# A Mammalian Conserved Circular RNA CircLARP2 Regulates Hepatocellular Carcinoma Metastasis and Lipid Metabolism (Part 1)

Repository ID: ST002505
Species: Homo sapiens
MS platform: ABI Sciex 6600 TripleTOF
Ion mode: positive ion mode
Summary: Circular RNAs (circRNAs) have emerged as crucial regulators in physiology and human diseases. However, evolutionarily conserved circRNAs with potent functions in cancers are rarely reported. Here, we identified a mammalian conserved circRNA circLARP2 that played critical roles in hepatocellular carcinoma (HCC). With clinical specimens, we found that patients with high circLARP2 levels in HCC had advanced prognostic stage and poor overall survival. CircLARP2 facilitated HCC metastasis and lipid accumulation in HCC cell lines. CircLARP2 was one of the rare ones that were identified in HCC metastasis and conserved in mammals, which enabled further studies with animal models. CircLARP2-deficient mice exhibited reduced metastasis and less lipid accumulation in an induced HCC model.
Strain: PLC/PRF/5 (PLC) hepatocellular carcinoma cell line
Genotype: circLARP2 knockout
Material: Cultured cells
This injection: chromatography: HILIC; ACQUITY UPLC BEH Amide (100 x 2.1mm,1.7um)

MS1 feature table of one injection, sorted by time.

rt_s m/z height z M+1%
535 954.309 3.8e3 - -
535 716.143 2.3e3 - -
535 320.219 2.1e3 - -
536 166.063 4.0e3 - -
536 780.699 3.7e3 - -
536 437.903 3.7e3 - -
536 116.070 3.3e3 - -
536 859.073 2.7e3 - -
536 194.116 2.3e3 - -
536 860.967 2.3e3 - -
536 427.104 1.1e4 - -
536 956.634 2.3e3 - -
536 189.133 2.1e3 - -
537 401.146 5.0e3 - -
537 660.751 2.6e3 - -
537 279.158 2.5e3 - -
537 217.106 2.1e3 - -
537 124.086 5.5e3 - -
537 207.057 3.2e3 - -
537 715.734 3.1e3 - -
537 326.016 2.6e3 - -
537 369.253 2.1e3 - -
537 954.301 2.8e3 - -
537 1075.964 2.2e3 - -
538 860.973 3.0e3 - -
538 111.055 2.3e3 - -
538 286.088 2.2e3 - -
538 170.092 1.2e4 - -
538 349.247 3.1e3 - -
538 715.729 3.0e3 - -
538 503.311 2.1e3 - -
539 223.076 4.1e3 - -
539 437.907 3.9e3 - -
539 670.364 2.4e3 1 24
539 348.067 2.3e3 - -
539 189.179 2.2e3 - -
539 70.065 2.4e3 - -
539 447.578 3.6e3 - -
539 205.084 3.5e3 - -
539 780.795 3.4e3 - -
539 656.350 3.2e3 - -
539 166.062 3.0e3 - -
540 83.060 2.1e3 - -
540 158.092 3.5e3 - -
540 171.150 2.9e3 - -
540 660.903 2.5e3 - -
540 405.006 2.3e3 1 24
541 111.054 2.8e3 - -
541 656.854 2.7e3 - -
541 279.159 2.6e3 - -
541 189.161 4.3e3 - -
541 326.011 2.7e3 - -
541 343.144 1.3e4 - -
541 296.115 4.8e3 - -
541 258.109 4.0e3 - -
541 369.139 2.4e3 - -
541 233.172 2.2e3 - -
541 340.024 2.2e3 - -
542 447.248 4.1e3 1 11
542 222.026 3.0e3 - -
542 656.353 2.7e3 - -
542 232.168 8.4e3 - -
542 686.281 3.5e3 - -
543 401.141 5.4e3 - -
543 355.152 4.3e3 - -
543 438.236 3.6e3 - -
543 298.185 6.6e3 - -
543 149.022 4.2e3 - -
543 241.031 2.4e3 - -
544 147.112 5.1e3 1 6
544 242.643 2.5e3 - -
544 438.568 2.4e3 - -
544 258.916 2.3e3 - -
544 157.077 2.7e3 - -
545 205.154 7.3e3 1 13
545 343.643 4.7e3 - -
545 437.901 4.2e3 - -
546 158.091 3.2e3 - -
546 656.346 2.7e3 - -
546 251.096 2.7e3 - -
546 348.069 2.2e3 - -
546 157.080 3.3e3 - -
546 447.577 2.2e3 - -
547 437.904 3.7e3 - -
547 349.238 2.7e3 - -
548 249.050 2.3e3 - -
548 189.159 3.7e3 - -
548 263.048 6.0e3 - -
548 343.646 4.6e3 - -
548 223.074 3.3e3 - -
548 222.026 2.8e3 - -
548 171.147 2.7e3 - -
549 400.144 1.5e4 - -
549 298.096 6.0e3 - -
549 242.643 2.7e3 - -
549 343.144 1.0e4 - -
549 296.113 3.3e3 - -
549 338.338 2.3e3 - -
549 146.981 3.4e3 - -
549 146.026 2.7e3 - -
